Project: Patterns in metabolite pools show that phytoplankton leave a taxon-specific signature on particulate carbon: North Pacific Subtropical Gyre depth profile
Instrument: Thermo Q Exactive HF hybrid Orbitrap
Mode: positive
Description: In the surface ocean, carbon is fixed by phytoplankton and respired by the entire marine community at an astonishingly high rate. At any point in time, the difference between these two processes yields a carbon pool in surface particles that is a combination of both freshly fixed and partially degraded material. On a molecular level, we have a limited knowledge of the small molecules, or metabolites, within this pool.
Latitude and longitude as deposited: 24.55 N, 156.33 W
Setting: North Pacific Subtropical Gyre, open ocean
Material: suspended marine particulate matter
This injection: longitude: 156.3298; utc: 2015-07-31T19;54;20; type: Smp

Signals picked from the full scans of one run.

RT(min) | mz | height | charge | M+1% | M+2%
0.60 | 483.875 | 5.8e5 | - | - | -
0.60 | 285.445 | 5.7e5 | - | - | -
0.60 | 286.967 | 5.6e5 | 3 | 83 | -
0.60 | 364.911 | 5.6e5 | - | - | -
0.60 | 226.475 | 5.5e5 | - | - | -
0.60 | 246.970 | 5.5e5 | - | - | -
0.60 | 307.457 | 5.4e5 | - | - | -
0.60 | 472.865 | 5.1e5 | - | - | -
0.60 | 307.431 | 4.9e5 | - | - | -
0.60 | 293.434 | 4.9e5 | - | - | -
0.60 | 413.898 | 4.7e5 | - | - | -
0.60 | 284.004 | 4.5e5 | - | - | -
0.60 | 106.038 | 4.4e5 | - | - | -
0.60 | 166.549 | 4.4e5 | - | - | -
0.60 | 424.897 | 4.1e5 | - | - | -
0.60 | 281.939 | 3.9e5 | - | - | -
0.60 | 364.438 | 3.8e5 | - | - | -
0.61 | 382.934 | 7.9e5 | - | - | -
0.61 | 374.945 | 7.7e5 | 2 | 65 | -
0.61 | 371.426 | 7.6e5 | - | - | -
0.61 | 266.485 | 7.5e5 | - | - | -
0.61 | 373.916 | 7.5e5 | - | - | -
0.61 | 155.514 | 7.3e5 | - | - | -
0.61 | 167.549 | 7.2e5 | - | - | -
0.61 | 211.479 | 7.2e5 | - | - | -
0.61 | 164.492 | 7.2e5 | - | - | -
0.61 | 197.992 | 6.8e5 | - | - | -
0.61 | 99.532 | 6.7e5 | - | - | -
0.61 | 102.971 | 6.7e5 | - | - | -
0.61 | 231.975 | 6.6e5 | - | - | -
0.61 | 299.442 | 6.6e5 | - | - | -
0.61 | 371.927 | 6.5e5 | - | - | -
0.61 | 160.516 | 6.5e5 | - | - | -
0.61 | 115.059 | 6.3e5 | - | - | -
0.61 | 319.463 | 6.3e5 | - | - | -
0.61 | 169.564 | 6.0e5 | - | - | -
0.61 | 232.449 | 5.9e5 | - | - | -
0.61 | 367.400 | 5.8e5 | - | - | -
0.61 | 327.944 | 5.8e5 | - | - | -
0.61 | 298.933 | 5.7e5 | - | - | -
0.61 | 129.981 | 5.6e5 | - | - | -
0.61 | 271.973 | 5.5e5 | - | - | -
0.61 | 239.034 | 5.3e5 | - | - | -
0.61 | 334.442 | 5.3e5 | - | - | -
0.61 | 365.927 | 5.1e5 | - | - | -
0.61 | 217.520 | 5.1e5 | - | - | -
0.61 | 350.913 | 4.7e5 | - | - | -
0.61 | 185.024 | 4.7e5 | - | - | -
0.61 | 111.541 | 4.7e5 | - | - | -
0.61 | 104.908 | 4.6e5 | - | - | -
0.61 | 160.498 | 4.3e5 | - | - | -
0.61 | 244.499 | 4.2e5 | - | - | -
0.61 | 383.933 | 8.0e5 | - | - | -
0.61 | 445.893 | 8.0e5 | - | - | -
0.61 | 111.533 | 7.7e5 | - | - | -
0.61 | 173.023 | 7.4e5 | - | - | -
0.61 | 314.946 | 7.0e5 | - | - | -
0.61 | 379.432 | 6.8e5 | - | - | -
0.61 | 246.989 | 6.2e5 | - | - | -
0.61 | 256.007 | 6.1e5 | - | - | -
0.61 | 258.462 | 6.1e5 | - | - | -
0.61 | 453.381 | 5.9e5 | - | - | -
0.61 | 303.076 | 5.6e5 | - | - | -
0.61 | 219.468 | 5.2e5 | - | - | -
0.61 | 238.965 | 5.2e5 | - | - | -
0.62 | 510.859 | 6.0e5 | - | - | -
0.63 | 270.985 | 4.5e5 | - | - | -
0.63 | 251.940 | 3.4e5 | - | - | -
0.63 | 277.098 | 2.0e5 | - | - | -
0.71 | 370.741 | 7.7e5 | - | - | -
0.71 | 292.785 | 5.8e5 | - | - | -
0.71 | 490.653 | 5.1e5 | - | - | -
0.71 | 488.656 | 4.6e5 | - | - | -
0.71 | 350.744 | 4.5e5 | - | - | -
0.71 | 275.853 | 4.2e5 | - | - | -
0.71 | 294.782 | 3.8e5 | - | - | -
0.71 | 290.788 | 3.2e5 | - | - | -
0.71 | 548.612 | 3.0e5 | - | - | -
0.71 | 348.747 | 2.4e5 | - | - | -
0.72 | 300.817 | 8.3e5 | - | - | -
0.72 | 314.840 | 7.6e5 | - | - | -
0.72 | 372.798 | 7.5e5 | - | - | -
0.72 | 438.729 | 6.8e5 | - | - | -
0.72 | 430.757 | 6.6e5 | - | - | -
0.72 | 184.899 | 6.6e5 | - | - | -
0.72 | 304.811 | 6.5e5 | - | - | -
0.72 | 498.684 | 6.2e5 | - | - | -
0.72 | 500.682 | 6.2e5 | - | - | -
0.72 | 362.770 | 5.8e5 | - | - | -
0.72 | 486.719 | 5.6e5 | - | - | -
0.72 | 200.877 | 5.2e5 | - | - | -
0.72 | 225.926 | 4.9e5 | - | - | -
0.72 | 260.815 | 4.6e5 | - | - | -
0.72 | 142.901 | 4.5e5 | - | - | -
0.72 | 246.852 | 4.5e5 | - | - | -
0.72 | 246.955 | 4.5e5 | - | - | -
0.72 | 98.919 | 4.4e5 | - | - | -
0.72 | 386.761 | 4.4e5 | - | - | -
0.72 | 426.763 | 4.4e5 | - | - | -
0.72 | 227.923 | 4.2e5 | - | - | -
